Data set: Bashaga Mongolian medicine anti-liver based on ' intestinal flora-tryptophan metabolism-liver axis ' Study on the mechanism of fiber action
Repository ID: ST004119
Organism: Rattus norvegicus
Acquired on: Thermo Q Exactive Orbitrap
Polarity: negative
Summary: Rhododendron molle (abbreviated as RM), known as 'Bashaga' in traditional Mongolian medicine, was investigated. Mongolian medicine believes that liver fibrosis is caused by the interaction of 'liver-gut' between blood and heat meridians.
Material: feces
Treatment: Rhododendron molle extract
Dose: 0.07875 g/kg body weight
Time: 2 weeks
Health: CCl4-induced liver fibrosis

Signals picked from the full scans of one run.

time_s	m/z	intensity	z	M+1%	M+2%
89	221.8420	5.6e5	-	-	-
89	164.8352	4.5e5	-	-	-
89	168.0269	3.6e5	-	-	-
89	207.8361	2.9e5	-	-	-
89	204.0039	2.7e5	-	-	-
89	125.8720	2.4e5	-	-	-
89	273.0382	1.8e5	-	-	-
89	203.9912	1.2e5	-	-	-
89	158.8457	1.1e5	-	-	-
89	177.8438	9.7e4	-	-	-
89	334.1257	8.3e4	-	-	-
89	321.0873	8.2e4	-	-	-
89	241.7930	7.7e4	-	-	-
89	255.0290	7.5e4	-	-	-
89	285.9636	6.6e4	-	-	-
89	328.9810	5.9e4	-	-	-
89	206.0010	5.9e4	-	-	-
89	227.1147	5.7e4	-	-	-
89	186.8553	4.8e4	-	-	-
89	156.8940	4.8e4	-	-	-
89	342.1306	4.2e4	-	-	-
89	259.1300	4.0e4	-	-	-
91	243.0178	5.8e5	-	-	-
91	193.8149	4.9e5	-	-	-
91	225.0070	4.8e5	-	-	-
91	245.9707	4.5e5	-	-	-
91	259.9992	3.8e5	-	-	-
91	346.0105	3.6e5	-	-	-
91	205.8390	3.5e5	-	-	-
91	278.9815	3.3e5	-	-	-
91	246.9883	3.2e5	-	-	-
91	185.9859	3.1e5	-	-	-
91	315.0812	2.9e5	-	-	-
91	185.0118	2.9e5	-	-	-
91	270.9589	2.9e5	-	-	-
91	229.9979	2.9e5	-	-	-
91	270.9109	2.9e5	-	-	-
91	231.0231	2.8e5	-	-	-
91	135.8937	2.6e5	-	-	-
91	237.9383	2.5e5	-	-	-
91	157.8618	2.4e5	-	-	-
91	267.9444	2.3e5	-	-	-
91	288.9528	2.3e5	-	-	-
91	331.0460	2.2e5	-	-	-
91	219.9690	2.2e5	-	-	-
91	317.0570	2.1e5	-	-	-
91	256.0495	2.1e5	-	-	-
91	102.0547	2.0e5	-	-	-
91	183.9699	2.0e5	-	-	-
91	381.1086	1.9e5	-	-	-
91	236.0344	1.9e5	-	-	-
91	262.9609	1.8e5	-	-	-
91	196.8107	1.8e5	-	-	-
91	272.9079	1.7e5	-	-	-
91	245.9328	1.7e5	-	-	-
91	332.1466	1.7e5	-	-	-
91	225.0611	1.6e5	-	-	-
91	231.0106	1.6e5	-	-	-
91	232.0465	1.5e5	-	-	-
91	217.9308	1.5e5	-	-	-
91	193.0346	1.4e5	-	-	-
91	446.1783	1.4e5	-	-	-
91	182.0121	1.4e5	-	-	-
91	243.9360	1.4e5	-	-	-
91	196.0278	1.4e5	-	-	-
91	243.0271	1.3e5	-	-	-
91	212.0127	1.3e5	-	-	-
91	244.9625	1.3e5	-	-	-
91	234.9337	1.2e5	-	-	-
91	214.0202	1.2e5	-	-	-
91	139.9834	1.2e5	-	-	-
91	132.8991	1.2e5	-	-	-
91	379.0210	1.2e5	-	-	-
91	143.0339	1.2e5	-	-	-
91	242.0515	1.1e5	-	-	-
91	209.8333	1.1e5	-	-	-
91	136.9087	1.1e5	-	-	-
91	296.9247	1.1e5	-	-	-
91	194.9052	1.1e5	-	-	-
91	163.8460	1.0e5	-	-	-
91	277.9729	1.0e5	-	-	-
91	203.7985	9.9e4	-	-	-
91	308.8848	9.8e4	-	-	-
91	245.0335	9.8e4	-	-	-
91	161.8489	9.7e4	-	-	-
91	190.9434	9.5e4	-	-	-
91	168.0326	9.4e4	-	-	-
91	201.9803	9.2e4	-	-	-
91	315.9802	9.2e4	-	-	-
91	469.0515	9.1e4	-	-	-
91	188.0138	9.0e4	-	-	-
91	239.9381	8.5e4	-	-	-
91	137.8908	8.5e4	-	-	-
91	243.0621	8.4e4	-	-	-
91	261.9786	8.0e4	-	-	-
91	313.9500	7.8e4	-	-	-
91	297.9698	7.4e4	-	-	-
91	265.9954	7.3e4	-	-	-
91	463.2048	7.3e4	-	-	-
91	167.9963	7.3e4	-	-	-
91	316.8929	7.2e4	-	-	-
91	157.4856	6.9e4	-	-	-
91	259.0131	6.9e4	-	-	-
91	171.0055	6.4e4	-	-	-
91	286.0604	6.2e4	-	-	-
91	200.9723	5.6e4	-	-	-
91	227.9599	5.4e4	-	-	-
91	249.0189	4.8e4	-	-	-
91	243.7901	4.7e4	-	-	-
91	234.0075	3.7e4	-	-	-
93	213.0069	5.1e5	-	-	-
93	315.0142	4.9e5	-	-	-
93	339.8975	2.6e5	-	-	-
93	341.8946	2.6e5	-	-	-
93	182.9961	2.3e5	-	-	-
93	113.0232	2.3e5	-	-	-
93	245.0430	2.2e5	-	-	-
93	162.0762	2.0e5	-	-	-
93	210.0073	1.8e5	-	-	-
93	199.0275	1.8e5	-	-	-
93	188.0016	1.5e5	-	-	-
93	180.0327	1.4e5	-	-	-
93	274.0134	1.2e5	-	-	-
93	195.0074	1.2e5	-	-	-
93	375.0608	1.1e5	-	-	-
93	343.1239	1.1e5	-	-	-
93	240.0181	1.1e5	-	-	-
93	171.9097	1.1e5	-	-	-
93	168.9804	9.1e4	-	-	-
93	253.0136	9.0e4	-	-	-
93	259.0660	9.0e4	-	-	-
93	304.0462	8.4e4	-	-	-
93	307.9151	8.3e4	-	-	-
93	267.0297	8.2e4	-	-	-
93	242.0756	7.6e4	-	-	-
93	269.9414	7.4e4	-	-	-
93	240.0545	7.1e4	-	-	-
93	323.9782	7.0e4	-	-	-
93	273.1458	6.7e4	-	-	-
93	324.0938	6.7e4	-	-	-
93	181.0710	6.5e4	-	-	-
93	211.0007	6.1e4	-	-	-
93	247.9705	5.6e4	-	-	-
93	301.9271	5.5e4	-	-	-
93	258.9785	5.4e4	-	-	-
93	242.0338	4.9e4	-	-	-
93	178.8831	4.7e4	-	-	-
93	116.9315	4.5e4	-	-	-
93	263.9845	4.3e4	-	-	-
93	199.0719	4.2e4	-	-	-
93	321.9628	4.1e4	-	-	-
93	250.0933	4.0e4	-	-	-
93	272.0455	3.8e4	-	-	-
93	235.0029	3.1e4	-	-	-
93	129.0182	3.1e4	-	-	-
93	136.9313	3.0e4	-	-	-
93	206.9964	2.8e4	-	-	-
96	256.0593	4.0e5	-	-	-
96	187.8602	3.8e5	-	-	-
96	311.8841	2.9e5	-	-	-
96	309.8872	2.7e5	-	-	-
96	152.9948	2.4e5	-	-	-
96	170.9960	2.1e5	-	-	-
96	178.0713	2.0e5	-	-	-
96	277.9046	1.6e5	-	-	-
96	221.0775	1.5e5	-	-	-
96	204.0871	1.2e5	-	-	-
96	258.0563	1.2e5	-	-	-
96	171.9456	1.1e5	-	-	-
96	248.9709	8.5e4	-	-	-
96	349.0097	7.1e4	-	-	-
96	221.0234	6.8e4	-	-	-
96	293.9680	6.6e4	-	-	-
96	183.8777	6.3e4	-	-	-
96	356.1462	5.6e4	-	-	-
96	170.0450	5.3e4	-	-	-
96	231.9678	4.8e4	-	-	-
96	400.1468	4.8e4	-	-	-
96	285.0287	4.5e4	-	-	-
96	187.0718	4.4e4	-	-	-
96	286.9537	4.2e4	-	-	-
96	212.0230	4.0e4	-	-	-
96	283.9391	3.9e4	-	-	-
96	132.0655	3.6e4	-	-	-
96	159.8777	3.6e4	-	-	-
96	116.9238	3.4e4	-	-	-
96	152.0013	3.3e4	-	-	-
96	151.0173	2.9e4	-	-	-
96	125.8979	2.8e4	-	-	-
98	141.8670	3.1e5	-	-	-
98	237.9334	2.9e5	-	-	-
98	149.0445	2.9e5	-	-	-
98	247.9624	2.5e5	-	-	-
98	520.2261	2.5e5	-	-	-
98	237.0185	1.8e5	-	-	-
98	195.0504	1.7e5	-	-	-
98	131.0339	1.6e5	-	-	-
98	179.0012	1.5e5	-	-	-
98	271.9150	1.0e5	-	-	-
98	239.9306	1.0e5	-	-	-
